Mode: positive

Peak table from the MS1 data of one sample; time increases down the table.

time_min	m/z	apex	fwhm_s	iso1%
16.38	541.382	9.7e1	3	50
16.38	501.352	8.5e1	6	47
16.38	934.528	6.3e1	4	-
16.38	859.420	3.8e1	5	-
16.38	939.501	3.6e1	4	-
16.38	685.427	3.4e1	4	-
16.38	1016.459	3.0e1	3	-
16.38	899.460	2.9e1	6	-
16.38	645.401	2.6e1	3	-
16.39	541.388	9.5e1	5	51
16.39	820.465	8.2e1	6	-
16.39	825.415	6.5e1	8	54
16.39	461.315	6.4e1	5	-
16.39	894.500	4.7e1	4	51
16.39	866.455	4.4e1	6	-
16.40	865.462	7.3e1	5	-
16.40	854.473	5.7e1	3	58
16.40	841.399	3.9e1	6	-
16.40	105.955	2.7e1	24	-
16.40	592.387	2.6e1	6	-
16.40	574.391	2.5e1	3	-
16.40	953.578	2.4e1	4	-
16.40	825.425	5.7e1	5	-
16.40	861.479	4.9e1	5	-
16.41	793.563	5.4e1	5	-
16.42	182.189	2.6e1	9	-
16.43	749.530	5.3e1	6	-
16.43	754.502	3.6e1	6	-
16.43	190.960	3.5e1	4	-
16.44	263.235	3.3e1	4	-
16.44	781.554	2.5e1	6	-
16.45	641.291	3.2e1	5	-
16.45	282.276	2.6e1	11	-
16.46	295.258	6.3e1	4	-
16.46	108.906	9.4e1	37	-
16.47	780.548	2.7e1	4	-
16.48	705.507	5.1e1	5	43
16.48	182.185	2.8e1	6	-
16.49	657.526	4.2e1	2	-
16.49	188.957	4.0e1	3	-
16.49	656.265	2.7e1	5	-
16.50	391.275	4.9e1	5	-
16.51	661.483	4.9e1	6	30
16.51	338.277	4.7e1	4	-
16.52	612.496	9.8e1	6	-
16.52	579.251	4.3e1	4	-
16.54	617.449	4.5e1	5	28
16.55	346.245	9.8e1	8	-
16.55	613.497	4.9e1	7	-
16.55	181.120	3.3e1	8	-
16.55	573.427	2.7e1	5	-
16.55	229.142	2.7e1	3	-
16.55	324.320	2.6e1	4	-
16.56	762.507	5.0e1	4	67
16.56	583.427	3.8e1	4	-
16.56	885.550	2.5e1	7	-
16.57	568.472	8.9e1	5	42
16.57	391.281	5.1e1	12	-
16.57	717.573	3.6e1	4	-
16.57	111.017	2.8e1	14	-
16.59	524.449	6.7e1	6	42
16.59	447.312	2.4e1	3	-
16.60	435.145	6.7e1	8	-
16.60	529.398	3.8e1	6	-
16.60	347.242	3.8e1	7	-
16.61	445.310	7.2e1	5	-
16.61	437.140	5.8e1	4	-
16.62	716.569	4.9e1	6	-
16.62	440.352	2.3e1	5	-
16.62	441.351	3.0e1	6	-
16.62	554.518	2.4e1	5	-
16.63	102.074	9.2e1	37	-
16.63	480.422	3.9e1	6	-
16.63	190.957	3.7e1	11	-
16.64	378.212	3.7e1	6	-
16.64	572.438	3.0e1	5	-
16.65	755.465	3.2e1	5	-
16.66	751.518	3.9e1	4	39
16.67	571.433	6.5e1	4	-
16.67	394.298	4.2e1	5	-
16.67	700.560	2.8e1	4	-
16.68	167.032	1.0e2	5	-
16.68	259.189	7.5e1	3	-
16.69	129.055	6.4e1	4	-
16.69	103.959	5.0e1	5	-
16.69	147.064	3.7e1	5	-
16.69	241.180	3.3e1	5	-
16.70	129.052	5.4e1	3	-
16.70	111.043	4.0e1	4	-
16.70	124.086	2.3e1	33	-
16.73	111.047	3.2e1	2	-
16.74	142.096	5.2e1	27	-
16.76	431.349	4.3e1	5	-
16.78	758.218	3.0e1	12	60
16.83	609.295	2.9e1	8	-
16.84	393.296	2.4e1	5	-
16.88	759.437	3.1e1	2	-
16.89	559.430	9.1e1	4	-
16.90	188.955	2.8e1	4	-
16.91	177.053	2.8e1	4	-
16.92	610.185	7.5e1	4	-
16.92	589.478	2.6e1	3	-
16.93	658.410	9.1e1	2	-
16.93	720.409	8.5e1	3	47
16.93	611.180	5.0e1	3	-
16.93	612.187	4.5e1	4	-
16.94	760.434	9.1e1	3	-
16.94	743.429	8.1e1	3	-
16.94	608.292	7.0e1	23	-
16.94	772.476	6.1e1	3	-
16.94	663.398	4.4e1	4	53
16.94	754.478	3.6e1	4	-
16.94	719.386	3.1e1	4	-
16.94	229.145	2.6e1	4	-
16.95	810.526	8.5e1	9	52
16.95	645.397	4.8e1	7	-
16.95	780.523	2.9e1	3	-
16.95	461.325	1.0e2	4	-
16.95	685.436	5.0e1	4	-
16.96	583.432	6.4e1	5	-
16.96	475.341	6.3e1	4	29
16.96	836.546	4.2e1	6	-
16.96	626.478	3.3e1	3	-
16.96	516.360	2.8e1	3	-
16.96	353.263	2.8e1	4	-
16.96	809.547	2.6e1	4	-
16.97	834.570	8.9e1	4	-
16.97	233.186	5.0e1	5	-
16.97	333.235	2.9e1	5	-
16.98	848.576	8.3e1	4	54
16.98	826.539	8.1e1	4	55
16.98	337.264	5.8e1	4	-
16.98	515.363	5.2e1	4	-
16.98	588.165	3.5e1	4	-
16.98	775.490	3.4e1	5	-
16.98	757.486	3.4e1	5	-
16.98	469.276	3.2e1	4	-
16.98	215.177	3.1e1	5	-
16.99	1084.836	9.4e1	4	78
16.99	847.556	8.9e1	3	-
16.99	747.497	8.9e1	7	-
16.99	926.580	5.7e1	5	-
16.99	779.551	5.2e1	5	-
16.99	808.545	4.4e1	7	-
16.99	595.437	3.5e1	5	-
16.99	587.878	2.4e1	4	-
17.00	542.387	7.5e1	9	49
17.00	815.492	4.7e1	6	-
17.00	623.371	4.5e1	6	-
17.00	477.331	3.5e1	6	-
17.00	479.333	2.9e1	7	-
17.00	686.434	4.1e1	4	-
17.00	811.541	3.6e1	4	-
17.00	559.399	2.3e1	5	-
17.01	321.313	6.3e1	3	-
17.01	685.426	4.5e1	4	-
17.01	338.788	2.7e1	3	-
17.02	800.477	6.4e1	3	-
17.02	761.448	4.1e1	3	-
17.02	744.436	3.2e1	5	-
17.02	714.436	2.9e1	6	-
17.03	720.408	9.3e1	4	51
17.03	760.431	6.9e1	3	-
17.03	228.193	6.4e1	4	-
17.03	312.324	6.0e1	4	-
17.03	663.386	5.6e1	9	-
17.03	759.404	5.2e1	3	-
17.03	732.448	4.8e1	5	-
17.03	679.361	3.7e1	6	-
17.03	704.426	3.0e1	4	-
17.03	674.411	2.7e1	5	45
17.04	952.591	1.0e2	7	69
17.04	610.183	9.3e1	5	62
17.05	536.161	7.5e1	5	-
17.06	606.281	8.3e1	9	-
17.06	454.419	4.3e1	3	-
17.06	124.086	2.7e1	6	-
17.06	973.519	2.5e1	5	-
17.06	177.050	2.4e1	3	-
17.08	484.372	2.7e1	3	-
17.09	491.232	2.5e1	5	-
17.10	1044.487	2.5e1	3	-
17.11	102.091	3.9e1	7	-
17.11	105.955	2.7e1	37	-
17.11	177.054	2.3e1	17	-
17.11	340.342	2.6e1	6	-
17.12	910.481	4.1e1	9	-
17.12	977.534	3.8e1	6	-
17.13	595.466	6.4e1	11	-
17.14	569.418	7.9e1	16	-
17.14	529.382	6.1e1	6	-
17.14	977.549	3.6e1	12	-
17.14	934.534	3.2e1	6	-
17.14	949.488	2.9e1	7	-
17.14	757.523	2.4e1	9	-
17.15	888.528	9.5e1	11	47
17.15	848.503	5.8e1	6	-
17.15	445.358	4.5e1	10	-
17.15	429.372	4.3e1	4	-
17.15	236.961	3.3e1	9	-
